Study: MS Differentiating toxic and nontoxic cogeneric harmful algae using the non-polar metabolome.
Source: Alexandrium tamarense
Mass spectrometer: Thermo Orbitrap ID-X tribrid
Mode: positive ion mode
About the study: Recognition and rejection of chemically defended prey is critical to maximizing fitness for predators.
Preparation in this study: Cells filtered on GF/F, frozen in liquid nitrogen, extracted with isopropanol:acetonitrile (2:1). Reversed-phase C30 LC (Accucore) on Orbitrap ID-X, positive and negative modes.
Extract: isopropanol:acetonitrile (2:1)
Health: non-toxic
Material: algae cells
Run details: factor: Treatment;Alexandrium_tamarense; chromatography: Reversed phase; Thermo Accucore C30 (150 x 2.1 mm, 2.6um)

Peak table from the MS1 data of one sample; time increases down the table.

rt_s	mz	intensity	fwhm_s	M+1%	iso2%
421	861.738	5.3e5	12	-	-
421	1334.905	5.1e5	3	124	-
421	928.797	4.9e5	5	74	-
421	915.706	4.7e5	3	72	-
421	955.816	3.9e5	7	-	-
421	941.663	3.7e6	8	69	20
421	910.750	2.3e6	5	57	17
421	965.742	2.0e6	6	30	-
421	846.661	1.3e6	6	58	-
421	695.561	8.2e5	3	44	-
421	808.703	6.7e5	4	-	-
422	891.648	3.1e6	4	65	22
422	902.781	1.5e6	5	60	25
422	928.739	1.4e6	4	73	-
422	942.755	1.2e6	4	70	-
422	940.739	1.1e6	4	-	-
422	848.676	1.1e6	2	-	-
422	917.663	1.1e6	4	67	23
422	863.616	6.0e5	3	65	-
422	878.781	5.3e5	4	46	-
422	768.651	4.4e5	4	-	-
423	924.708	3.7e6	3	90	21
423	1020.802	3.2e6	7	69	28
423	982.786	2.3e6	3	63	26
423	1014.755	1.9e6	4	76	-
423	1046.817	1.8e6	4	77	36
423	1158.818	1.5e6	3	66	31
423	996.802	1.1e6	3	81	25
423	1077.758	7.1e5	3	79	-
423	916.797	7.1e5	6	-	-
423	1367.404	5.9e5	3	73	65
423	954.812	5.2e5	8	-	-
423	929.616	4.7e5	5	-	-
423	1805.364	4.0e5	4	118	-
423	1056.802	3.6e6	3	77	26
423	1032.802	2.9e6	4	84	30
423	1070.818	2.2e6	3	68	-
423	991.679	2.1e6	4	86	-
423	967.679	2.1e6	4	71	24
423	697.718	2.0e6	3	46	13
423	898.692	1.9e6	4	-	-
423	990.755	1.6e6	4	-	-
423	885.738	1.6e6	8	-	-
423	882.719	1.6e6	6	67	-
423	918.719	1.0e6	5	68	28
423	882.698	8.9e5	3	61	-
423	711.734	8.6e5	3	61	-
423	1103.773	5.5e5	5	61	-
423	966.812	4.7e5	3	63	-
424	1606.153	2.5e6	3	121	61
424	934.750	2.3e6	10	-	-
424	784.645	1.0e6	5	64	-
424	938.781	8.5e5	3	-	-
424	952.797	7.1e5	7	61	-
424	1349.048	6.3e5	4	111	38
424	901.548	5.3e5	3	46	-
424	995.331	4.8e5	2	63	-
424	742.635	4.1e5	3	-	-
424	1124.834	4.0e5	4	66	-
424	1398.936	3.9e5	3	-	-
424	810.718	7.5e5	4	67	-
424	892.739	4.2e5	6	56	-
425	841.632	3.7e6	3	51	16
425	864.707	2.2e6	3	70	31
425	811.664	8.4e5	4	-	-
425	810.698	6.4e5	5	55	-
425	1229.821	6.0e5	3	-	-
425	1056.821	5.3e5	3	40	-
425	1250.881	5.3e5	4	87	51
425	824.713	4.8e5	3	-	-
425	932.772	4.5e5	6	-	-
425	1082.836	3.7e6	3	67	32
425	804.672	2.7e6	3	58	19
425	536.577	1.3e6	4	48	-
425	716.619	6.5e5	2	-	-
425	1099.863	5.6e5	3	81	-
425	815.675	4.4e5	6	-	-
425	914.760	4.2e5	4	-	-
426	1506.122	3.8e6	3	87	52
426	1158.347	6.7e5	3	75	-
426	1399.063	5.8e5	4	72	-
426	623.682	5.6e5	3	-	-
426	915.764	4.4e5	2	-	-
426	1005.832	4.3e5	10	-	-
426	972.802	3.9e6	3	84	19
426	893.663	3.2e6	3	68	24
426	916.739	3.0e6	7	57	-
426	1155.327	2.6e6	3	95	92
426	990.797	1.5e6	4	51	23
426	760.645	1.0e6	4	41	-
426	1169.342	7.0e5	3	94	95
426	1156.347	5.1e5	3	109	-
427	642.603	2.5e6	3	41	-
427	1809.393	6.1e5	4	105	84
427	1017.694	4.7e5	3	-	-
427	980.771	4.0e5	4	-	-
428	950.723	3.3e6	3	76	26
428	915.718	9.4e5	8	-	-
428	994.786	8.9e5	3	63	-
428	926.724	8.3e5	3	-	-
428	647.559	7.8e5	3	35	-
428	1082.817	7.3e5	3	100	-
428	959.653	7.1e5	3	65	-
428	1096.833	5.8e5	2	65	-
428	565.603	5.0e5	3	-	-
428	1075.841	4.1e5	3	-	-
428	920.771	3.5e6	8	77	-
428	1072.833	3.4e6	3	79	19
428	993.694	3.0e6	3	62	22
428	839.686	2.1e6	7	-	-
428	1016.770	2.0e6	4	84	32
428	886.749	1.4e6	7	63	-
428	864.708	1.3e6	4	-	-
428	858.719	1.3e6	14	-	-
428	878.745	1.2e6	3	47	-
428	901.711	1.0e6	4	-	-
428	932.734	9.1e5	3	69	-
428	1859.411	7.2e5	3	139	-
428	1758.368	6.5e5	6	-	-
428	748.645	6.4e5	5	59	-
428	904.797	6.1e5	5	-	-
428	1441.424	5.9e5	3	137	66
428	652.708	5.6e5	2	-	-
428	1807.381	5.1e5	6	167	-
428	912.729	5.1e5	4	58	-
428	622.577	3.9e5	2	-	-
429	834.719	1.2e6	4	53	-
429	1341.079	1.1e6	4	72	33
429	1781.366	1.1e6	3	167	83
429	1000.739	7.2e5	4	73	-
429	824.677	1.8e6	4	57	18
429	936.766	1.7e6	8	58	-
429	948.786	1.5e6	4	62	-
429	1679.319	8.4e5	3	125	76
429	1831.381	5.4e5	3	124	-
429	1786.321	4.6e5	3	-	-
430	1703.319	3.2e6	3	112	78
430	1729.335	2.4e6	3	138	96
430	786.661	2.1e6	3	55	17
430	1096.852	1.8e6	4	77	-
430	1018.865	1.0e6	4	69	-
430	1755.350	7.9e5	2	102	83
430	1299.032	6.2e5	4	90	72
430	1006.844	4.2e5	7	90	-
430	848.677	4.2e6	4	69	11
430	891.647	3.9e6	4	63	-
430	798.661	1.9e6	3	38	-
430	1708.274	1.3e6	3	104	71
430	922.771	1.1e6	7	61	-
430	982.750	9.0e5	3	74	-
430	942.755	8.9e5	4	77	-
430	859.722	8.8e5	7	-	-
430	902.724	8.5e5	5	70	-
430	881.606	7.1e5	4	49	-
430	882.755	5.7e5	3	71	-
430	782.666	5.6e5	3	-	-
430	912.764	5.6e5	6	-	-
430	1032.880	4.7e5	5	98	-
430	569.457	4.6e5	4	46	-
430	838.750	4.5e5	6	-	-
431	1734.290	8.7e5	3	131	79
431	920.734	7.5e5	3	-	-
431	945.610	6.4e5	3	61	33
431	1457.110	6.2e5	3	-	-
431	933.620	5.2e5	4	84	-
431	783.669	4.5e5	2	-	-
431	862.749	2.0e6	3	54	18
431	888.765	1.2e6	3	52	-
431	954.776	7.5e5	4	-	-
431	867.705	5.9e5	3	-	-
431	1068.349	5.8e5	4	88	90
431	718.635	5.2e5	4	-	-
432	928.760	8.8e5	5	59	-
432	992.849	5.7e5	7	75	-
433	1229.346	3.3e6	3	112	93
433	969.694	2.4e6	3	64	16
433	1034.817	2.3e6	3	72	31
433	1048.833	1.6e6	4	98	38
433	992.770	1.3e6	3	73	-
433	1002.755	7.1e5	4	75	-
433	1231.367	6.5e5	3	122	63
433	413.266	5.2e5	7	-	-
433	1272.413	4.7e5	3	-	-
433	1019.710	2.9e6	3	73	29
433	1084.833	2.2e6	4	95	38
433	1098.848	1.6e6	4	90	32
433	926.723	1.5e6	7	64	-
433	1042.786	1.2e6	4	85	41
433	1243.361	7.6e5	4	93	91
433	919.679	5.5e5	6	-	-
433	1230.366	4.6e5	3	-	-
433	361.222	4.6e5	7	-	-
433	1476.983	4.0e5	4	116	-
433	1006.865	4.0e5	7	64	-
433	1041.765	4.0e5	3	-	-
434	1501.967	1.5e6	4	110	56
434	912.765	1.4e6	6	-	-
434	774.661	7.6e5	8	-	-
434	775.665	7.0e5	7	-	-
434	1515.442	3.9e5	3	122	-
434	866.723	3.4e6	3	58	21
434	721.578	1.4e6	4	49	-
434	1659.350	5.6e5	4	103	-
435	916.738	3.2e6	2	91	25
435	744.654	2.1e6	3	41	14
435	772.685	1.0e6	4	53	-
435	1537.280	6.2e5	3	102	-
435	880.739	5.0e5	5	-	-
435	859.622	4.4e5	2	-	-
435	1683.350	1.8e6	3	108	61
435	1561.281	1.2e6	3	70	46
435	894.754	1.1e6	3	57	-
435	702.595	9.4e5	3	-	-
435	1689.309	9.2e5	3	50	-
435	913.769	8.1e5	7	-	-
435	920.769	8.0e5	3	-	-
435	743.633	7.4e5	4	-	-
435	882.719	5.8e5	4	60	-
435	943.736	5.4e5	4	-	-
435	1764.337	4.3e5	6	137	-
435	883.622	4.1e5	3	75	-
436	900.708	2.8e6	4	66	21
436	1733.366	2.2e6	3	123	102
436	1707.351	1.2e6	3	130	-
436	1759.381	1.2e6	3	116	100
436	1714.318	1.1e6	3	56	-
436	1738.321	1.1e6	3	130	70
436	1712.306	9.7e5	3	-	-
436	1587.296	7.3e5	3	113	67
436	905.742	5.4e5	2	-	-
436	1688.305	5.0e5	4	-	-
436	904.739	4.5e5	5	-	-
436	1790.353	4.4e5	3	55	-
436	909.637	4.3e5	3	85	-
437	856.739	2.8e6	3	54	-
437	860.734	2.6e6	7	59	-
437	938.781	2.5e6	6	75	-
437	836.734	2.2e6	4	58	-
437	870.755	1.9e6	3	50	-
437	1811.413	1.1e6	3	145	76
437	930.812	1.0e6	4	54	-
437	1836.416	9.1e5	6	73	59
437	906.812	8.7e5	5	47	-
437	1785.397	6.7e5	4	114	-
437	820.703	6.1e5	3	-	-
437	1861.428	6.0e5	6	120	-
437	815.693	4.6e5	3	-	-
437	1816.367	4.3e5	2	-	-
437	944.739	4.2e5	4	-	-
437	920.828	4.1e5	4	-	-
437	762.661	2.5e6	4	53	15
437	944.828	6.9e5	5	66	-
437	864.766	6.7e5	4	-	-
437	882.755	6.6e5	6	85	-
437	1867.388	5.5e5	3	90	52
438	974.817	1.4e6	3	-	-
438	1913.460	9.4e5	3	106	88
438	791.617	8.7e5	3	39	-
438	1963.476	7.8e5	3	132	-
439	945.694	4.1e6	5	52	29
439	968.770	2.4e6	5	73	-
439	1110.849	2.2e6	3	76	36
439	838.729	1.9e6	3	71	-
439	1124.864	1.5e6	3	81	38
439	910.750	1.3e6	7	63	-
439	754.635	1.3e6	4	-	-
439	737.608	9.1e5	4	63	-
439	979.758	9.0e5	3	-	-
439	1068.802	8.5e5	4	82	43
439	980.828	8.4e5	4	55	-
439	1966.486	6.8e5	2	-	-
439	996.801	6.6e5	6	73	-
439	1046.817	6.3e5	3	90	-
439	1063.698	5.8e5	3	-	-
439	1011.684	4.9e5	4	-	-
439	740.619	4.8e5	5	73	-
439	1835.413	4.7e5	7	-	-
439	1919.418	4.2e5	3	-	-
439	961.668	4.0e5	4	-	-
439	824.713	3.7e6	3	57	15
439	1045.726	1.6e6	4	76	28
439	952.739	9.2e5	4	57	-
439	1452.984	8.5e5	4	102	-
439	1305.386	7.0e5	3	108	68
439	1142.368	6.7e5	3	112	101
439	1969.433	6.5e5	3	-	-
439	1304.385	4.9e5	2	-	-
439	832.739	4.2e5	4	-	-
440	1402.968	2.7e6	3	92	38
440	1303.364	2.2e6	4	110	94
440	810.697	6.6e5	4	60	-
440	1348.431	6.4e5	4	74	-
440	458.420	5.6e5	10	-	-
440	1317.380	5.2e5	4	-	-
440	1028.770	4.6e5	3	-	-
440	962.781	4.1e5	2	-	-
440	492.405	1.9e6	9	33	-
440	843.705	7.9e5	6	-	-
440	1318.382	7.2e5	3	77	69
441	800.677	1.0e6	6	65	-
441	1741.337	4.1e5	8	-	-
441	919.679	3.6e6	4	65	23
441	998.817	3.2e6	4	70	26
441	892.739	2.5e6	3	83	-
441	838.750	1.7e6	4	51	16
441	1327.063	1.6e6	4	85	35
441	715.545	1.1e6	4	57	-
441	1018.828	9.1e5	3	75	-
441	1766.352	4.5e5	3	94	-
441	885.637	4.3e5	4	69	-
442	876.708	3.1e6	3	58	-
442	770.666	2.1e6	3	42	20
442	1511.157	9.3e5	3	43	-
442	1510.153	5.8e5	4	-	-
442	921.774	5.2e5	4	-	-
442	550.417	5.2e5	4	41	-
442	798.676	4.6e5	3	-	-
443	1066.786	2.5e6	3	80	27
443	942.756	1.7e6	3	85	-
443	819.648	8.6e5	3	49	-
443	1018.777	6.1e5	4	-	-
443	1473.185	5.3e5	5	93	-
443	830.724	4.0e5	2	-	-
443	1564.275	3.9e5	3	-	-
444	978.755	1.8e6	4	71	-
444	898.786	9.2e5	4	55	-
444	1455.000	7.4e5	3	108	44
444	994.777	1.7e6	4	-	-
444	1044.793	8.3e5	6	-	-
444	1611.350	8.1e5	2	89	-
444	1063.852	4.2e5	3	-	-
444	1666.321	4.0e5	3	117	-
445	896.770	1.1e6	6	70	-
445	1662.370	8.5e5	3	123	-
445	1645.126	6.4e5	3	-	-
445	911.653	6.1e5	6	82	-
445	963.666	5.9e5	4	-	-
445	1663.480	4.1e5	3	148	99
445	1042.786	3.0e6	4	-	-
445	1768.368	1.6e6	3	138	66
445	1718.352	1.2e6	3	140	89
445	862.750	8.3e5	8	-	-
445	1742.351	4.3e5	5	169	72
446	946.786	3.0e6	4	59	-
446	932.771	1.2e6	4	53	-
446	545.456	1.0e6	4	-	-
446	1687.381	7.2e5	3	117	102
446	595.472	6.2e5	4	-	-
446	880.731	5.8e5	2	-	-
446	1712.385	5.8e5	8	-	-
446	1457.142	4.4e5	3	-	-
446	1813.428	3.6e6	4	165	92
446	1787.412	2.3e6	3	124	110
446	1378.384	2.0e6	3	92	69
446	1737.397	1.7e6	3	157	91
446	1216.387	1.6e6	3	110	86
446	1377.383	1.4e6	4	-	-
446	931.750	1.1e6	3	61	-
446	776.677	1.1e6	4	68	-
446	996.801	1.1e6	4	78	-
446	912.765	1.0e6	7	-	-
446	1761.398	8.3e5	3	106	-
446	1487.201	5.0e5	4	-	-
446	1104.823	4.8e5	4	86	-
447	897.685	2.5e6	6	24	-
447	173.448	1.4e6	6	-	-
447	1818.383	1.1e6	3	134	88
447	1863.444	1.0e6	3	138	-
447	1381.380	9.4e5	3	-	-
447	1488.203	8.7e5	4	-	-
447	863.753	5.9e5	11	-	-
447	982.786	5.4e5	4	-	-
447	1392.399	5.0e5	4	95	-
447	998.817	4.2e6	4	69	21
447	852.708	2.9e6	6	54	-
447	826.692	2.2e6	4	48	22
447	919.679	2.1e6	4	68	-
447	173.449	1.4e6	5	-	-
447	1837.429	1.2e6	3	107	-
447	1812.416	6.7e5	3	-	-
447	948.765	5.6e5	3	-	-
447	1792.368	5.2e5	5	94	-
447	1378.405	4.1e5	4	-	-
448	958.786	2.4e6	4	69	-
448	972.801	2.0e6	4	68	-
448	1036.833	1.6e6	5	83	44
448	1050.848	1.3e6	3	53	-
448	1572.997	6.1e5	4	-	-
448	866.781	4.1e5	3	-	-
449	1018.786	4.2e6	4	81	30
449	1544.093	1.3e6	4	89	51
449	885.774	1.0e6	6	-	-
449	1866.461	7.8e5	4	45	-
449	894.667	4.4e5	3	-	-
449	787.704	4.2e5	2	-	-
449	1409.939	1.3e6	3	62	-
449	1449.173	9.2e5	3	67	46
449	810.698	7.7e5	2	45	-
449	1570.109	6.3e5	4	92	67
449	971.710	5.8e5	5	94	-
